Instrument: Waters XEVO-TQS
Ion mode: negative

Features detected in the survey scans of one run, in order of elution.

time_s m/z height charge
572 632.348 1.5e6 -
572 632.732 1.4e6 -
572 114.656 1.2e6 -
572 250.765 1.1e6 -
572 118.497 8.9e5 -
572 248.716 8.3e5 -
574 136.040 1.1e6 -
574 248.844 8.5e5 -
577 268.818 1.5e6 -
577 632.284 1.4e6 -
577 93.016 8.3e5 -
577 632.220 7.6e5 -
580 118.625 1.4e6 -
580 255.694 1.2e6 -
580 284.182 1.2e6 -
582 208.960 1.5e6 -
582 216.835 1.4e6 -
582 76.881 1.4e6 -
582 632.476 1.3e6 -
582 292.761 1.3e6 -
582 633.180 9.0e5 -
585 256.334 1.5e6 -
585 76.945 1.5e6 -
585 76.561 1.2e6 -
585 284.438 1.0e6 -
585 293.209 8.7e5 -
588 116.897 1.5e6 -
588 353.192 1.4e6 -
588 141.353 8.5e5 -
590 116.769 1.5e6 -
590 240.842 1.4e6 -
590 451.902 1.1e6 -
590 267.282 9.1e5 -
593 76.689 1.6e6 -
593 283.862 1.5e6 -
593 451.646 1.4e6 -
593 499.143 1.3e6 -
593 422.392 1.3e6 -
593 264.529 1.2e6 -
593 632.092 1.0e6 -
